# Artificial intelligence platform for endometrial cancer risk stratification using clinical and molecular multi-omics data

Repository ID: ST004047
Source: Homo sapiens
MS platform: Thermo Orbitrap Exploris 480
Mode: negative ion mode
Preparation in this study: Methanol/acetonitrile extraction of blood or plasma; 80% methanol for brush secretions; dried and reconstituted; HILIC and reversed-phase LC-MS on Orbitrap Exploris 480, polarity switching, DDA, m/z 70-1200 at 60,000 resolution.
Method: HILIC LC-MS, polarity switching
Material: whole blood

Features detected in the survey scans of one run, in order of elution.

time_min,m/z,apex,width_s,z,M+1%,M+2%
1.47,572.440,4.5e6,13,-,-,-
1.47,199.170,4.4e6,13,-,-,-
1.47,393.302,4.2e6,17,-,-,-
1.47,385.238,4.1e6,8,-,-,-
1.47,563.431,4.0e6,14,-,-,-
1.47,232.924,3.5e6,5,-,-,-
1.47,605.442,3.3e6,14,1,46,-
1.47,126.996,3.3e6,13,-,-,-
1.47,449.328,3.2e6,15,-,-,-
1.47,438.330,2.9e6,19,-,-,-
1.47,245.685,2.9e6,9,-,-,-
1.47,212.178,2.9e6,8,-,-,-
1.47,238.077,2.8e6,9,-,-,-
1.47,211.134,2.5e6,11,-,-,-
1.47,209.155,2.4e6,10,-,-,-
1.47,819.574,2.1e6,11,-,-,-
1.47,772.528,2.1e6,11,-,-,-
1.47,304.235,2.1e6,11,-,-,-
1.47,510.388,1.9e6,15,-,-,-
1.47,551.395,1.7e6,10,-,-,-
1.47,894.617,1.7e6,11,-,-,-
1.47,403.285,1.6e6,13,-,-,-
1.47,610.477,1.5e6,16,-,-,-
1.47,217.170,1.4e6,7,-,-,-
1.47,508.372,1.3e6,17,-,-,-
1.47,323.125,1.3e6,5,-,-,-
1.47,302.217,1.3e6,7,-,-,-
1.48,579.499,6.0e6,15,1,43,-
1.48,422.336,4.7e6,15,-,-,-
1.48,523.437,4.7e6,15,-,-,-
1.48,224.178,4.5e6,7,-,-,-
1.48,185.001,3.9e6,14,-,-,-
1.48,165.092,3.2e6,10,-,-,-
1.48,461.363,3.0e6,12,-,-,-
1.48,147.045,2.5e6,15,-,-,-
1.48,73.029,2.4e6,52,-,-,-
1.48,441.358,2.1e6,15,-,-,-
1.48,242.160,2.0e6,6,-,-,-
1.48,751.546,1.9e6,7,-,-,-
1.48,309.280,1.9e6,12,-,-,-
1.48,241.217,1.7e6,11,-,-,-
1.48,166.059,1.7e6,15,-,-,-
1.48,261.215,1.6e6,4,-,-,-
1.48,186.998,1.5e6,14,-,-,-
1.48,145.087,1.4e6,16,-,-,-
1.48,774.543,1.4e6,10,-,-,-
1.48,180.016,1.4e6,15,-,-,-
1.48,353.270,1.3e6,5,-,-,-
1.48,179.057,1.1e6,4,-,-,-
1.49,464.346,7.6e6,19,-,-,-
1.49,233.183,7.5e6,9,2,28,-
1.49,295.729,6.5e6,9,-,-,-
1.49,288.239,5.8e6,11,-,-,-
1.49,487.342,5.8e6,13,-,-,-
1.49,267.197,5.2e6,10,-,-,-
1.49,272.207,5.0e6,8,2,43,-
1.49,281.241,4.0e6,12,1,32,-
1.49,170.997,4.0e6,17,-,-,-
1.49,434.335,3.6e6,11,-,-,-
1.49,251.202,3.4e6,7,-,-,-
1.49,280.051,3.3e6,20,-,-,-
1.49,485.384,3.0e6,11,-,-,-
1.49,264.209,2.9e6,8,-,-,-
1.49,377.270,2.6e6,13,-,-,-
1.49,891.593,2.5e6,11,-,-,-
1.49,257.183,2.5e6,9,-,-,-
1.49,750.543,2.4e6,11,-,-,-
1.49,207.066,2.4e6,10,-,-,-
1.49,163.076,2.0e6,10,-,-,-
1.49,477.358,2.0e6,9,-,-,-
1.49,379.286,1.9e6,15,-,-,-
1.49,459.312,1.9e6,16,-,-,-
1.49,187.007,1.9e6,7,-,-,-
1.49,316.257,1.8e6,9,-,-,-
1.49,441.300,1.8e6,13,-,-,-
1.49,545.204,1.8e6,12,-,-,-
1.49,172.991,1.8e6,12,-,-,-
1.49,409.332,1.7e6,13,-,-,-
1.49,305.249,1.7e6,10,-,-,-
1.49,888.574,1.7e6,13,-,-,-
1.49,265.217,1.6e6,7,-,-,-
1.49,274.724,1.6e6,7,-,-,-
1.49,616.464,1.6e6,11,-,-,-
1.49,447.312,1.6e6,13,-,-,-
1.49,150.064,1.4e6,5,-,-,-
1.50,490.362,7.6e6,13,-,-,-
1.50,433.332,7.6e6,15,-,-,-
1.50,567.463,6.4e6,17,-,-,-
1.50,245.183,5.8e6,10,-,-,-
1.50,273.215,5.4e6,7,2,30,-
1.50,244.175,5.0e6,9,-,-,-
1.50,294.220,4.7e6,9,2,45,-
1.50,405.301,4.7e6,14,1,30,-
1.50,325.184,4.6e6,50,-,-,-
1.50,507.369,4.3e6,15,-,-,-
1.50,100.934,4.2e6,47,-,-,-
1.50,551.468,3.8e6,13,-,-,-
1.50,75.009,3.8e6,17,-,-,-
1.50,818.570,3.3e6,11,-,-,-
1.50,260.708,2.8e6,7,-,-,-
